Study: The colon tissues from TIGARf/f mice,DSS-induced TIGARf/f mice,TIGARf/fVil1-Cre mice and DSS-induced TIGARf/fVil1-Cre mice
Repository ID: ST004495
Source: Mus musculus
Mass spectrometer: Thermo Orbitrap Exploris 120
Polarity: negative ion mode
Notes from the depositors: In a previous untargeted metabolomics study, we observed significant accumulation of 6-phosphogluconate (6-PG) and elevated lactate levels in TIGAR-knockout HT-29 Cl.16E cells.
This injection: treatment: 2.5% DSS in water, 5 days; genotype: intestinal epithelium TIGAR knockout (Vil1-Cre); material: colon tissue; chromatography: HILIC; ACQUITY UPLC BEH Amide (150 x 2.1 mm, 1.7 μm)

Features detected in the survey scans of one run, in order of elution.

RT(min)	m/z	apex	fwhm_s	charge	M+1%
3.68	189.8615	3.0e5	4	-	-
3.68	201.8478	2.3e5	5	-	-
3.68	214.7831	1.6e5	5	-	-
3.68	216.7806	1.5e5	4	-	-
3.69	169.8340	7.5e5	5	-	-
3.69	163.8403	6.0e5	5	-	-
3.69	225.9267	4.5e5	8	-	-
3.69	110.0247	3.7e5	1	-	-
3.70	134.0472	8.3e5	1	-	-
3.70	189.0670	4.8e5	2	1	11
3.71	111.0200	1.0e6	2	-	-
3.71	325.0653	7.1e5	3	1	13
3.71	227.2016	6.5e5	3	-	-
3.71	110.0248	6.1e5	1	1	7
3.71	152.0353	3.3e5	3	-	-
3.71	301.0208	1.7e5	3	-	-
3.71	347.0470	1.6e5	2	-	-
3.71	112.9856	6.1e5	7	-	-
3.71	153.0306	3.2e5	3	-	-
3.71	367.0449	2.4e5	2	1	17
3.71	328.0397	1.9e5	3	-	-
3.72	79.9573	2.6e5	5	-	-
3.72	225.1861	2.4e5	3	1	15
3.72	94.9808	5.4e5	6	-	-
3.73	329.0851	2.4e5	2	1	14
3.73	111.0201	6.3e5	1	1	6
3.74	134.8947	7.3e5	7	-	-
3.74	136.8917	2.5e5	7	-	-
3.74	82.2775	1.1e6	1	-	-
3.74	81.9471	3.6e5	1	-	-
3.75	120.0316	4.1e5	3	-	-
3.75	245.8948	5.3e5	2	-	-
3.76	169.8340	7.3e5	3	-	-
3.76	171.8311	3.3e5	2	-	-
3.76	112.9856	6.1e5	9	-	-
3.76	819.5219	1.7e5	3	1	57
3.77	81.9471	6.9e5	3	-	-
3.77	677.4949	3.9e5	3	1	46
3.77	82.0586	3.0e5	3	-	-
3.77	664.3811	2.9e5	2	1	37
3.77	169.8777	2.6e5	108	-	-
3.77	763.5086	2.5e5	2	1	49
3.77	825.4705	2.3e5	3	1	36
3.77	723.5030	1.9e5	3	1	68
3.77	603.3499	1.6e5	2	-	-
3.77	82.3891	1.0e6	3	-	-
3.77	79.3869	8.5e5	3	-	-
3.77	565.3622	6.9e5	3	1	33
3.77	79.4973	5.9e5	2	-	-
3.77	89.0244	3.2e5	5	-	-
3.77	508.3404	3.1e5	3	-	-
3.77	558.3335	3.0e5	3	1	32
3.77	798.4494	2.0e5	3	-	-
3.78	202.0788	1.2e6	3	1	12
3.78	120.0316	4.2e5	12	-	-
3.78	757.4225	3.0e5	3	1	46
3.78	167.8776	3.0e5	108	-	-
3.78	79.6088	2.4e5	2	-	-
3.78	82.5005	2.2e5	3	-	-
3.78	538.3513	8.7e5	3	1	32
3.78	602.3460	4.9e5	3	-	-
3.78	585.3523	3.9e5	3	1	31
3.78	638.4400	3.0e5	3	-	-
3.78	203.0872	2.9e5	3	-	-
3.78	604.3601	1.6e5	3	-	-
3.78	813.5352	2.0e5	2	1	47
3.78	114.0561	1.9e5	3	-	-
3.78	199.1704	1.7e5	3	-	-
3.79	580.3620	1.3e6	3	1	34
3.79	658.3943	2.9e5	2	-	-
3.79	315.0023	1.5e5	2	-	-
3.79	636.4244	3.3e5	2	1	37
3.79	217.0341	2.2e5	2	-	-
3.79	192.9898	2.1e5	2	-	-
3.80	220.0088	5.5e5	2	-	-
3.80	119.9470	4.6e5	3	-	-
3.80	293.0516	3.2e5	2	-	-
3.80	92.0254	2.3e5	2	-	-
3.80	293.0203	1.8e5	3	-	-
3.80	207.9534	3.0e5	3	-	-
3.80	136.8917	2.6e5	3	-	-
3.80	121.9441	1.6e5	3	-	-
3.81	610.4087	4.4e5	3	1	37
3.82	578.3463	1.2e6	3	1	33
3.82	172.8302	9.9e5	3	1	7
3.82	557.3207	6.0e5	3	-	-
3.82	530.3018	5.0e5	2	1	23
3.83	608.3934	8.1e5	3	1	33
3.83	636.3491	4.6e5	3	1	28
3.83	596.3934	4.5e5	3	1	32
3.83	243.8993	3.5e5	2	-	-
3.83	630.3747	1.8e5	2	-	-
3.83	245.8948	1.6e5	2	-	-
3.83	480.3092	6.0e5	3	1	28
3.84	537.3309	1.4e6	3	1	27
3.84	497.2881	1.6e5	7	-	-
3.84	626.3462	8.8e5	3	1	32
3.84	606.3780	6.1e5	3	1	36
3.85	466.0906	2.5e5	2	2	54
3.85	479.2778	2.2e5	7	1	29
3.85	85.0046	1.0e6	1	-	-
3.85	159.0564	3.1e5	3	-	-
3.85	552.3298	2.9e5	3	1	33
3.85	640.3361	2.6e5	3	1	35
3.85	680.3544	2.3e5	3	1	36
3.85	79.9573	2.1e5	9	-	-
3.85	746.3838	1.6e5	3	1	50
3.86	206.0492	6.1e5	6	1	12
3.86	740.3689	4.5e5	3	1	32
3.86	667.3554	2.2e5	3	1	43
3.86	99.0087	1.6e5	5	-	-
3.86	604.3616	8.5e5	2	1	31
3.86	213.0171	2.4e5	11	-	-
3.87	610.3730	1.8e5	1	-	-
3.87	204.0876	1.7e5	2	-	-
3.87	506.3250	4.3e5	2	1	28
3.87	563.3469	7.9e5	3	1	31
3.87	662.3647	3.2e5	2	1	31
3.87	556.3179	3.2e5	2	-	-
3.88	168.8362	7.9e5	2	-	-
3.88	172.8303	7.2e5	2	-	-
3.88	169.8340	5.6e5	2	-	-
3.88	243.8993	4.9e5	1	-	-
3.88	167.8368	3.5e5	2	-	-
3.88	174.8289	3.4e5	2	-	-
3.88	171.8312	2.4e5	2	-	-
3.88	245.8948	1.7e5	1	-	-
3.88	583.3426	2.3e5	3	1	45
3.88	551.3471	1.9e5	2	-	-
3.89	581.3212	2.1e5	2	-	-
3.89	660.3487	1.9e5	2	1	37
3.89	131.0714	5.6e5	2	-	-
3.89	504.3091	4.1e5	2	1	26
3.89	171.9863	2.2e5	4	-	-
3.89	566.3454	1.7e5	2	-	-
3.90	561.3311	5.6e5	3	1	37
3.90	392.1195	4.4e5	3	1	21
3.90	612.3055	3.4e5	3	-	-
3.90	255.9680	1.8e5	3	-	-
3.90	287.9943	5.6e5	6	1	13
3.90	526.3144	2.8e5	3	1	26
3.90	485.0920	2.5e5	3	1	24
3.90	639.3252	2.3e5	3	-	-
3.90	269.1395	1.9e5	6	-	-
3.91	1049.6779	1.3e6	2	-	-
3.91	191.0197	9.7e5	3	1	9
3.91	712.3354	7.0e5	3	1	37
3.91	566.3830	7.0e5	2	1	33
3.91	498.3547	4.2e5	3	1	33
3.91	238.9482	3.7e5	3	-	-
3.91	211.9292	3.7e5	6	-	-
3.91	582.3423	3.6e5	2	-	-
3.91	140.9864	2.9e5	3	-	-
3.91	555.3054	2.3e5	2	-	-
3.91	138.5883	2.2e5	2	-	-
3.91	1025.6330	2.1e5	2	1	53
3.91	84.0091	1.7e5	2	-	-
3.91	442.2923	1.6e5	3	-	-
3.91	1032.6615	1.6e5	2	-	-
3.91	243.0180	6.0e5	3	-	-
3.91	112.9856	6.0e5	13	-	-
3.91	99.0087	4.7e5	3	-	-
3.91	89.0244	3.8e5	14	-	-
3.91	652.3241	3.1e5	3	1	43
3.91	115.9989	2.8e5	3	-	-
3.91	470.3236	2.8e5	3	-	-
3.91	85.0295	2.5e5	6	-	-
3.91	93.0207	2.4e5	26	-	-
3.91	450.2985	2.3e5	2	-	-
3.91	524.2777	2.3e5	2	1	29
3.91	718.3516	2.3e5	3	1	30
3.91	729.4701	2.0e5	2	1	41
3.91	957.6305	1.7e5	2	1	60
3.92	541.3326	6.0e5	4	1	29
3.92	94.9808	4.9e5	8	-	-
3.92	513.3109	3.4e5	2	1	41
3.92	425.1226	2.5e5	7	-	-
3.93	500.2782	4.9e5	2	1	25
3.93	535.3150	2.3e5	2	1	33
3.93	460.2828	4.8e5	3	1	32
3.94	116.9286	3.3e5	18	-	-
3.95	171.8311	2.9e5	17	-	-
3.95	518.2866	2.3e5	2	1	25
3.95	478.2937	8.2e5	3	1	26
3.95	167.8368	5.9e5	17	-	-
3.95	271.2279	1.9e5	2	1	18
3.96	120.0316	3.2e5	1	-	-
3.97	169.8341	8.3e5	17	-	-
3.97	218.8765	3.4e5	13	-	-
3.97	209.0456	2.8e5	3	-	-
3.97	189.8617	1.9e5	16	-	-
3.97	209.9491	1.3e6	5	1	12
3.97	245.8948	9.8e5	4	-	-
3.97	216.8804	5.6e5	14	-	-
3.97	171.8852	4.1e5	15	-	-
3.97	244.8971	2.7e5	4	1	20
3.97	509.2996	2.1e5	2	1	19
3.97	191.8581	1.7e5	5	-	-
3.98	146.8635	4.6e5	16	-	-
3.98	422.2673	1.7e5	2	1	18
